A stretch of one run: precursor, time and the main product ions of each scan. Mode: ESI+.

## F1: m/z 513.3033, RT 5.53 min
102.0711: 279; 124.0846: 257; 133.0899: 1000; 144.0808: 341; 146.0974: 236; 166.0962: 249; 177.1166: 618; 393.2186: 126; 511.2879: 212; 511.6219: 249

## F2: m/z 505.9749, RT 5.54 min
102.0710: 598; 111.0759: 89; 115.0817: 85; 124.0845: 314; 133.0899: 1000; 144.0819: 106; 146.0981: 227; 155.1020: 133; 177.1165: 741; 221.1406: 103

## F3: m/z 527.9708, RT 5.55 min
133.0904: 328; 144.0808: 263; 166.0935: 181; 177.1168: 279; 188.1086: 92; 221.1447: 115; 233.0761: 79; 525.9631: 357; 526.2978: 391; 527.9700: 1000

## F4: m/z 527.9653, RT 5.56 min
102.0689: 115; 133.0887: 504; 144.0782: 341; 166.0922: 201; 177.1150: 362; 221.1416: 146; 277.0999: 101; 525.9578: 396; 526.2912: 377; 527.9642: 1000

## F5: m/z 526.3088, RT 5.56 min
102.0699: 266; 124.0825: 237; 133.0883: 1000; 144.0778: 701; 146.0967: 325; 166.0923: 334; 177.1148: 875; 188.1058: 213; 196.0862: 203; 221.1412: 267

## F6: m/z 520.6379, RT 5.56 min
102.0698: 346; 124.0827: 197; 133.0881: 1000; 144.0786: 214; 146.0964: 110; 152.0620: 89; 155.1025: 116; 166.0916: 88; 177.1149: 490; 221.1396: 79

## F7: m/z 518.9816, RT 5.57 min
102.0702: 371; 124.0829: 274; 133.0889: 1000; 137.0657: 94; 144.0788: 217; 146.0959: 234; 155.1013: 192; 177.1143: 707; 188.1078: 98; 221.1391: 134

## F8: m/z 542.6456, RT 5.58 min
133.0889: 325; 144.0800: 277; 166.0929: 171; 177.1161: 259; 188.1077: 92; 221.1413: 93; 233.0725: 84; 540.6396: 332; 540.9744: 325; 542.6452: 1000

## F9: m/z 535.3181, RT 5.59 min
102.0703: 177; 133.0899: 1000; 137.0656: 125; 144.0806: 630; 146.0973: 136; 166.0943: 395; 174.0765: 149; 177.1157: 746; 188.1067: 174; 221.1423: 218

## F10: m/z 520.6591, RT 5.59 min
102.0706: 450; 124.0837: 295; 133.0891: 1000; 134.0918: 76; 144.0813: 62; 146.0971: 164; 155.1033: 187; 177.1160: 522; 178.1183: 68; 221.1448: 92

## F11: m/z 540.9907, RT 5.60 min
102.0705: 150; 124.0841: 213; 133.0904: 1000; 144.0804: 696; 146.0987: 260; 166.0930: 504; 177.1161: 676; 188.1069: 216; 221.1423: 312; 233.0737: 149

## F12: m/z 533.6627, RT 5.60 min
102.0714: 330; 124.0835: 313; 133.0894: 1000; 144.0804: 323; 146.0966: 137; 155.1027: 151; 166.0932: 185; 177.1161: 717; 188.1060: 144; 221.1429: 100

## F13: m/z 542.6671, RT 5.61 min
102.0723: 373; 124.0859: 310; 133.0908: 1000; 144.0826: 377; 146.0992: 222; 155.1051: 162; 166.0959: 193; 177.1188: 667; 540.6463: 161; 540.9809: 184

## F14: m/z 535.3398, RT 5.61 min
102.0723: 373; 111.0777: 70; 124.0856: 291; 133.0913: 1000; 134.0942: 81; 144.0828: 179; 146.0985: 101; 155.1050: 156; 168.1113: 68; 177.1187: 494

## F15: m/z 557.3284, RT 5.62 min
133.0914: 218; 144.0822: 211; 166.0964: 163; 177.1183: 216; 188.1090: 75; 210.1228: 45; 221.1469: 59; 555.3207: 213; 555.6569: 285; 557.3287: 1000

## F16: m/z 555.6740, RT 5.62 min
133.0917: 1000; 138.0372: 142; 144.0826: 615; 166.0960: 464; 177.1182: 940; 188.1096: 297; 210.1232: 198; 221.1453: 261; 232.1364: 142; 233.0757: 154

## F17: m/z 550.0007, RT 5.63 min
102.0722: 254; 124.0859: 167; 133.0915: 1000; 144.0823: 791; 166.0959: 452; 174.0798: 141; 177.1187: 816; 188.1087: 182; 210.1227: 120; 221.1445: 196

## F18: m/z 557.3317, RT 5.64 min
124.0849: 128; 133.0910: 668; 144.0819: 319; 166.0955: 179; 177.1181: 507; 188.1095: 116; 221.1458: 132; 555.3198: 233; 555.6555: 203; 557.3262: 1000

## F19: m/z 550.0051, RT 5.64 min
102.0728: 417; 124.0859: 250; 131.0747: 104; 133.0911: 1000; 144.0828: 147; 146.0993: 111; 155.1050: 130; 166.0962: 127; 177.1180: 529; 221.1447: 127

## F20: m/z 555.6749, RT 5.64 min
102.0719: 268; 124.0860: 239; 133.0908: 1000; 144.0822: 387; 146.0994: 210; 166.0960: 275; 177.1182: 722; 188.1112: 116; 221.1453: 205; 349.1959: 117

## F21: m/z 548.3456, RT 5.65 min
102.0718: 477; 111.0772: 65; 124.0858: 278; 133.0907: 1000; 144.0830: 107; 146.0991: 159; 155.1051: 173; 166.0966: 72; 177.1182: 495; 221.1449: 98

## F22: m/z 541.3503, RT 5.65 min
102.0716: 225; 124.0850: 254; 133.0911: 1000; 144.0826: 508; 146.0992: 215; 166.0962: 155; 177.1182: 730; 221.1463: 256; 349.1989: 125; 437.2481: 127

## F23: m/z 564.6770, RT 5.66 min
102.0717: 241; 124.0856: 158; 133.0909: 1000; 144.0826: 573; 146.0988: 96; 166.0952: 310; 177.1180: 817; 188.1091: 222; 210.1230: 98; 221.1461: 301

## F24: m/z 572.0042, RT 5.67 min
102.0711: 116; 133.0907: 393; 144.0817: 359; 166.0955: 201; 177.1179: 370; 188.1097: 191; 221.1452: 101; 569.9959: 266; 570.3287: 262; 572.0018: 1000

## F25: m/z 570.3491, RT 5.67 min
102.0720: 188; 124.0855: 293; 133.0910: 1000; 134.0934: 121; 144.0819: 617; 146.0984: 164; 166.0946: 334; 177.1181: 711; 188.1103: 158; 221.1453: 346

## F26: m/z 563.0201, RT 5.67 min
102.0721: 429; 124.0856: 270; 133.0911: 1000; 144.0819: 230; 146.0988: 186; 155.1052: 162; 166.0957: 139; 177.1180: 747; 188.1075: 134; 221.1469: 100

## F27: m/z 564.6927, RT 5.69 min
102.0722: 413; 111.0777: 68; 124.0854: 289; 133.0907: 1000; 144.0812: 93; 146.0983: 142; 155.1044: 156; 166.0947: 64; 177.1181: 396; 221.1447: 80

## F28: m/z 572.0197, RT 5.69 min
102.0714: 369; 124.0847: 235; 133.0908: 1000; 144.0814: 390; 146.0994: 214; 166.0956: 341; 177.1176: 651; 188.1093: 152; 221.1454: 176; 437.2497: 113

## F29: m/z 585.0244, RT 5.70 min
124.0850: 150; 133.0902: 976; 144.0819: 1000; 146.0986: 192; 166.0945: 460; 177.1177: 867; 188.1098: 436; 210.1215: 149; 221.1446: 235; 232.1365: 214

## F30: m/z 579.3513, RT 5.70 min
102.0716: 287; 124.0848: 236; 133.0907: 1000; 144.0814: 508; 146.0988: 189; 155.1049: 142; 166.0954: 464; 177.1181: 582; 188.1100: 211; 221.1451: 184

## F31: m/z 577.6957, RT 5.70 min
102.0715: 317; 124.0851: 227; 133.0907: 1000; 144.0821: 377; 146.0988: 164; 155.1037: 226; 166.0955: 268; 177.1173: 745; 188.1092: 138; 221.1448: 196

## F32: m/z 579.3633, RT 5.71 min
102.0711: 425; 117.0950: 70; 124.0844: 347; 133.0900: 1000; 144.0816: 104; 146.0972: 203; 155.1032: 155; 166.0937: 61; 177.1173: 419; 221.1437: 102

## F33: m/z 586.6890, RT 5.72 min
102.0712: 306; 124.0846: 278; 133.0900: 1000; 144.0810: 403; 146.0986: 243; 155.1030: 178; 166.0947: 263; 177.1168: 668; 221.1440: 189; 585.0035: 150

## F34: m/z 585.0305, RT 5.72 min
102.0717: 382; 124.0846: 291; 133.0900: 1000; 144.0808: 350; 146.0991: 203; 166.0944: 258; 177.1168: 614; 221.1435: 187; 393.2189: 94; 437.2479: 94

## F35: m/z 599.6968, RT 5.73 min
102.0710: 117; 124.0844: 109; 133.0900: 1000; 144.0811: 854; 166.0945: 551; 177.1174: 745; 188.1071: 395; 210.1236: 195; 221.1448: 270; 232.1367: 116

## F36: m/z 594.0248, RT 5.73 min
102.0716: 262; 124.0846: 247; 133.0902: 1000; 144.0811: 602; 146.0969: 125; 166.0945: 404; 177.1172: 665; 188.1085: 197; 210.1214: 120; 221.1436: 156

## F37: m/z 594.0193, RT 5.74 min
102.0688: 265; 124.0819: 205; 133.0871: 1000; 144.0784: 291; 146.0940: 206; 155.0999: 136; 166.0905: 173; 177.1126: 516; 188.1024: 90; 221.1402: 96

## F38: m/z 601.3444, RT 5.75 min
102.0687: 333; 124.0821: 241; 133.0872: 1000; 144.0778: 466; 146.0943: 234; 166.0911: 398; 177.1127: 781; 188.1035: 150; 221.1388: 210; 601.3373: 558

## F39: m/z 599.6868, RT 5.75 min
102.0690: 293; 124.0820: 284; 133.0874: 1000; 144.0773: 481; 146.0948: 170; 155.0999: 114; 166.0908: 274; 177.1126: 710; 188.1020: 139; 221.1393: 219

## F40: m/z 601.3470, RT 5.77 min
102.0674: 334; 124.0806: 333; 133.0852: 1000; 144.0757: 407; 146.0918: 245; 155.0980: 193; 166.0884: 230; 177.1104: 668; 188.0991: 191; 221.1360: 215

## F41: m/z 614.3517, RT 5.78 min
102.0675: 225; 124.0800: 226; 133.0854: 1000; 144.0761: 674; 146.0922: 161; 155.0979: 161; 166.0885: 368; 177.1104: 765; 188.1019: 186; 221.1360: 254

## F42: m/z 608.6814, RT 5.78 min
102.0673: 370; 124.0800: 321; 133.0854: 1000; 134.0879: 86; 144.0760: 164; 146.0923: 157; 155.0977: 186; 166.0883: 106; 177.1103: 540; 221.1378: 96

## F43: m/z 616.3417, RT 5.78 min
102.0677: 267; 124.0794: 323; 133.0854: 1000; 144.0758: 373; 146.0920: 209; 155.0975: 152; 166.0880: 258; 177.1101: 683; 221.1361: 214; 616.3397: 463

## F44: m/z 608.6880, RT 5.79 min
102.0661: 431; 117.0890: 74; 124.0782: 352; 133.0835: 1000; 134.0869: 94; 144.0739: 144; 146.0912: 202; 155.0956: 208; 177.1086: 545; 221.1337: 68

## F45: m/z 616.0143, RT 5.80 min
102.0663: 326; 124.0788: 221; 133.0836: 1000; 144.0738: 393; 146.0910: 236; 155.0962: 175; 166.0865: 342; 177.1082: 620; 188.0993: 157; 221.1331: 195

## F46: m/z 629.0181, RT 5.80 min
102.0668: 203; 124.0787: 239; 133.0837: 1000; 144.0740: 585; 146.0905: 185; 166.0866: 441; 177.1084: 699; 188.0993: 292; 210.1124: 158; 221.1329: 229

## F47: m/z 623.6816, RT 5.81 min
102.0662: 329; 124.0786: 209; 133.0837: 1000; 144.0737: 227; 146.0903: 156; 155.0961: 209; 166.0864: 207; 177.1080: 596; 221.1328: 136; 622.0156: 439

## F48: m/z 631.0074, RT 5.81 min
102.0665: 294; 124.0788: 255; 133.0834: 1000; 144.0746: 465; 146.0911: 248; 166.0865: 473; 177.1080: 871; 188.0982: 228; 221.1324: 232; 631.0051: 864

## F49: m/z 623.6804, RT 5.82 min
102.0636: 482; 124.0748: 314; 133.0800: 1000; 144.0699: 109; 146.0869: 172; 155.0914: 185; 166.0822: 110; 177.1035: 553; 221.1269: 103; 621.9977: 333

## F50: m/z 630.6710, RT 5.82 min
102.0633: 247; 124.0757: 247; 133.0802: 1000; 144.0700: 406; 146.0870: 158; 166.0826: 320; 177.1034: 643; 188.0929: 139; 221.1276: 178; 628.9801: 120

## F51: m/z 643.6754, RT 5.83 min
102.0634: 196; 124.0750: 170; 133.0800: 1000; 144.0702: 640; 146.0862: 159; 166.0818: 533; 177.1031: 893; 188.0941: 416; 210.1042: 172; 221.1274: 238

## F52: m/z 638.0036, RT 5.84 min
102.0634: 396; 124.0754: 333; 133.0800: 1000; 144.0701: 225; 146.0871: 142; 155.0920: 177; 166.0819: 198; 177.1036: 677; 188.0943: 140; 221.1279: 135

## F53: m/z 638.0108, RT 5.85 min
102.0621: 420; 124.0732: 390; 133.0780: 1000; 144.0676: 133; 146.0847: 200; 155.0894: 221; 166.0800: 113; 177.1011: 565; 178.1031: 79; 221.1235: 109

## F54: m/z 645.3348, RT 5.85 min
102.0621: 319; 124.0740: 275; 133.0778: 1000; 144.0674: 446; 146.0847: 238; 155.0890: 160; 166.0793: 312; 177.1010: 708; 188.0911: 234; 221.1252: 231

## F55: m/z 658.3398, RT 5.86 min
133.0779: 1000; 144.0683: 665; 146.0852: 131; 155.0901: 132; 166.0794: 492; 177.1009: 694; 188.0912: 298; 210.1031: 306; 221.1236: 193; 232.1152: 175

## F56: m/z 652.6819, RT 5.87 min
102.0615: 413; 124.0730: 349; 133.0776: 1000; 144.0669: 141; 146.0838: 232; 155.0891: 214; 166.0795: 148; 168.0960: 99; 177.1004: 573; 221.1231: 121

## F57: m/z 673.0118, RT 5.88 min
124.0731: 187; 133.0774: 1000; 144.0674: 562; 146.0847: 220; 166.0788: 347; 177.1005: 720; 188.0900: 357; 210.1010: 178; 221.1224: 228; 232.1130: 146

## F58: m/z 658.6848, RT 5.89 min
102.0618: 245; 124.0730: 186; 133.0772: 1000; 144.0672: 334; 146.0840: 281; 155.0884: 138; 166.0786: 298; 177.1003: 840; 188.0895: 210; 221.1227: 136

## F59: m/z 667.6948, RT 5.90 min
102.0623: 405; 124.0739: 278; 133.0782: 1000; 134.0819: 77; 144.0685: 202; 146.0856: 229; 155.0900: 188; 166.0797: 136; 177.1011: 500; 221.1246: 121

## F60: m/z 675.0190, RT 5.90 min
102.0618: 269; 124.0739: 373; 133.0783: 1000; 144.0684: 463; 146.0854: 245; 155.0908: 158; 166.0794: 307; 177.1013: 774; 188.0912: 230; 221.1250: 227

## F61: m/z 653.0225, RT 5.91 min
102.0620: 404; 124.0731: 283; 133.0780: 1000; 134.0816: 110; 146.0860: 181; 155.0890: 170; 166.0788: 126; 177.1012: 608; 199.1121: 133; 221.1245: 172

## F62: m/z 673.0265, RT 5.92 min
102.0627: 269; 124.0743: 261; 133.0782: 1000; 144.0683: 493; 146.0849: 252; 155.0904: 124; 166.0796: 322; 177.1021: 759; 188.0922: 254; 221.1246: 206

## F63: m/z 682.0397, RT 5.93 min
102.0631: 455; 124.0747: 330; 133.0793: 1000; 144.0695: 180; 146.0860: 251; 155.0910: 221; 166.0804: 196; 175.0864: 118; 177.1028: 600; 221.1256: 138

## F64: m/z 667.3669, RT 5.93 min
102.0630: 499; 124.0748: 296; 133.0793: 1000; 134.0818: 88; 144.0692: 128; 146.0863: 202; 155.0913: 216; 166.0810: 109; 177.1027: 603; 221.1254: 120

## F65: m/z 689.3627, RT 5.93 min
102.0624: 271; 124.0746: 287; 133.0790: 1000; 144.0695: 530; 146.0860: 185; 155.0909: 183; 166.0811: 250; 177.1028: 805; 188.0923: 215; 221.1261: 221

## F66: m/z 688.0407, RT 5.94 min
102.0629: 383; 124.0746: 248; 133.0793: 1000; 144.0696: 479; 146.0846: 290; 155.0905: 160; 166.0810: 284; 177.1021: 734; 188.0927: 174; 221.1262: 207

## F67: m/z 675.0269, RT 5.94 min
102.0632: 399; 124.0752: 267; 133.0789: 1000; 144.0691: 482; 146.0857: 176; 155.0907: 203; 166.0819: 333; 177.1026: 699; 210.1069: 140; 221.1259: 318

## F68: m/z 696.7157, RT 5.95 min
102.0632: 388; 124.0747: 296; 133.0799: 1000; 144.0698: 170; 146.0857: 211; 155.0912: 195; 166.0817: 147; 177.1029: 613; 188.0930: 103; 221.1253: 129

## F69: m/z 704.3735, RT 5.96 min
102.0637: 279; 124.0751: 217; 133.0795: 1000; 144.0693: 584; 146.0862: 253; 166.0810: 336; 177.1030: 599; 178.1065: 113; 188.0923: 206; 221.1261: 214

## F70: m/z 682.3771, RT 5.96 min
102.0628: 422; 124.0743: 384; 133.0795: 1000; 144.0709: 145; 146.0858: 234; 155.0912: 276; 166.0797: 150; 168.0975: 160; 177.1029: 578; 221.1284: 186

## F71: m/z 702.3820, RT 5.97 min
102.0637: 258; 124.0748: 199; 133.0794: 1000; 144.0700: 347; 146.0861: 197; 155.0914: 111; 166.0815: 355; 177.1027: 629; 188.0927: 137; 221.1261: 229

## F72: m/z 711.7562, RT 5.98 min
102.0678: 331; 124.0801: 411; 133.0858: 1000; 144.0753: 160; 146.0928: 245; 155.0980: 286; 166.0893: 114; 177.1107: 541; 188.1008: 98; 221.1372: 138

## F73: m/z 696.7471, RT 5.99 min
102.0675: 460; 124.0808: 346; 133.0855: 1000; 144.0746: 165; 146.0932: 223; 155.0972: 289; 177.1111: 608; 188.0999: 156; 221.1365: 150; 232.1299: 145

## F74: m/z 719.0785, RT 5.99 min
102.0669: 448; 124.0804: 260; 133.0852: 1000; 144.0758: 591; 146.0930: 186; 166.0885: 428; 177.1104: 611; 188.1009: 212; 210.1151: 147; 221.1360: 166

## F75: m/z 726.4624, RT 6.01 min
102.0721: 364; 124.0859: 278; 133.0911: 1000; 144.0820: 158; 146.0987: 239; 155.1056: 300; 166.0957: 92; 177.1180: 657; 188.1099: 139; 221.1463: 157

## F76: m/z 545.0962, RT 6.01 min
102.0720: 600; 124.0857: 348; 131.0746: 85; 133.0911: 1000; 134.0940: 89; 144.0811: 131; 146.0992: 216; 155.1045: 184; 177.1181: 583; 178.1217: 82

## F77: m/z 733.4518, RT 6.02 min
102.0713: 271; 124.0857: 261; 133.0910: 1000; 144.0825: 449; 146.0991: 244; 155.1039: 176; 166.0956: 349; 177.1186: 793; 188.1089: 281; 221.1458: 311

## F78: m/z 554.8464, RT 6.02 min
102.0720: 475; 124.0856: 366; 133.0913: 1000; 134.0940: 72; 144.0822: 140; 146.0992: 233; 155.1045: 146; 166.0960: 129; 177.1182: 501; 221.1457: 126

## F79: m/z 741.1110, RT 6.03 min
102.0679: 328; 124.0806: 317; 133.0860: 1000; 144.0769: 98; 146.0930: 197; 155.0983: 198; 166.0895: 153; 177.1117: 569; 188.1041: 91; 221.1388: 129

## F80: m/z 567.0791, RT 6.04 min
102.0683: 469; 124.0809: 331; 133.0864: 1000; 134.0899: 86; 144.0769: 214; 146.0934: 224; 155.0986: 144; 166.0895: 156; 177.1118: 608; 221.1376: 107

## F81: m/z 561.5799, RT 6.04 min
102.0681: 480; 124.0808: 307; 133.0862: 1000; 144.0764: 278; 146.0942: 257; 155.0982: 111; 166.0890: 135; 177.1124: 552; 221.1387: 166; 481.2592: 100

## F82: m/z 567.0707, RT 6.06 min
102.0643: 518; 124.0766: 344; 131.0641: 70; 133.0813: 1000; 144.0714: 129; 146.0892: 187; 155.0935: 161; 166.0841: 69; 177.1054: 502; 221.1300: 101

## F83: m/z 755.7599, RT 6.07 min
102.0645: 427; 124.0771: 500; 133.0808: 1000; 144.0722: 179; 146.0891: 263; 155.0941: 147; 166.0821: 200; 168.1007: 121; 177.1055: 628; 221.1295: 156

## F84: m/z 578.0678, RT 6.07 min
102.0648: 478; 124.0764: 417; 133.0816: 1000; 134.0840: 65; 144.0723: 145; 146.0888: 249; 155.0936: 175; 166.0831: 87; 177.1055: 561; 221.1303: 100

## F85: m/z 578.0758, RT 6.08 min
102.0641: 536; 124.0763: 386; 131.0645: 77; 133.0813: 1000; 144.0717: 73; 146.0880: 203; 155.0930: 158; 166.0822: 71; 177.1047: 453; 221.1292: 82

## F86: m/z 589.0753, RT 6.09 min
102.0643: 460; 124.0759: 397; 133.0812: 1000; 144.0711: 155; 146.0875: 230; 155.0933: 130; 166.0831: 123; 177.1049: 646; 221.1276: 94; 464.1982: 113

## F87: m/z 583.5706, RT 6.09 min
102.0642: 427; 124.0762: 406; 133.0807: 1000; 144.0710: 324; 146.0885: 206; 155.0931: 128; 166.0829: 219; 177.1049: 682; 188.0938: 93; 221.1284: 147

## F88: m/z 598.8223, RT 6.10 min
102.0644: 355; 124.0759: 270; 133.0809: 1000; 144.0712: 339; 146.0881: 265; 155.0932: 146; 166.0831: 312; 177.1051: 690; 188.0951: 163; 221.1297: 159

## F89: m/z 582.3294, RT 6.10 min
102.0642: 494; 124.0762: 448; 133.0811: 1000; 144.0710: 252; 146.0871: 241; 155.0927: 126; 166.0828: 242; 168.1008: 157; 177.1052: 585; 221.1296: 214

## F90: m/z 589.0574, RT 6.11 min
102.0603: 533; 124.0713: 420; 133.0758: 1000; 144.0652: 118; 146.0825: 225; 155.0861: 215; 166.0773: 75; 177.0975: 500; 221.1204: 73; 464.1809: 90

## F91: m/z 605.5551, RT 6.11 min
102.0602: 453; 124.0711: 324; 133.0754: 1000; 144.0656: 290; 146.0819: 236; 166.0762: 218; 168.0935: 110; 177.0978: 686; 188.0869: 160; 221.1195: 164

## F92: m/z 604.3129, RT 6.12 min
102.0601: 434; 124.0708: 336; 133.0758: 1000; 144.0654: 320; 146.0821: 249; 155.0867: 144; 166.0761: 201; 177.0976: 543; 188.0869: 94; 221.1194: 209

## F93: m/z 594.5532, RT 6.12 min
102.0604: 433; 124.0714: 398; 133.0756: 1000; 144.0648: 344; 146.0818: 310; 155.0876: 135; 166.0758: 202; 177.0973: 660; 188.0868: 150; 221.1211: 189

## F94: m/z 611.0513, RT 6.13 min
102.0600: 452; 124.0712: 333; 133.0757: 1000; 144.0652: 240; 146.0823: 251; 155.0863: 158; 166.0760: 139; 177.0980: 596; 188.0870: 92; 221.1199: 126

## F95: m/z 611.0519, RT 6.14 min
102.0577: 485; 117.0783: 54; 124.0678: 411; 133.0721: 1000; 144.0612: 96; 146.0780: 229; 155.0826: 168; 168.0885: 65; 177.0931: 472; 221.1136: 82

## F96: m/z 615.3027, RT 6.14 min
102.0575: 365; 124.0681: 329; 133.0720: 1000; 144.0613: 246; 146.0781: 261; 155.0823: 136; 166.0718: 218; 177.0928: 723; 188.0833: 120; 221.1138: 137

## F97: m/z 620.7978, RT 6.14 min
102.0572: 323; 124.0679: 299; 133.0721: 1000; 144.0615: 298; 146.0780: 245; 155.0821: 177; 166.0723: 191; 177.0929: 598; 188.0825: 92; 221.1142: 130

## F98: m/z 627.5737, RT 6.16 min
102.0606: 428; 124.0718: 333; 133.0766: 1000; 144.0657: 289; 146.0822: 326; 155.0869: 175; 166.0775: 253; 177.0985: 714; 188.0882: 104; 221.1211: 162

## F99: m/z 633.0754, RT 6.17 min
102.0610: 403; 124.0717: 356; 133.0766: 1000; 144.0660: 194; 146.0829: 279; 155.0874: 166; 166.0775: 156; 168.0945: 90; 177.0989: 640; 221.1213: 143

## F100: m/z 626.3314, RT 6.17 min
102.0608: 387; 124.0720: 512; 133.0765: 1000; 144.0666: 335; 146.0827: 293; 155.0868: 166; 166.0768: 135; 168.0944: 108; 177.0989: 672; 221.1205: 156

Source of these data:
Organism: Homo sapiens
Acquired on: maXis
Study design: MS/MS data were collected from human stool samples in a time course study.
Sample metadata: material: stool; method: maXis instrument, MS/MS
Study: Human Stool Study from Human Stool
Tags: Human, Time Course, Stool
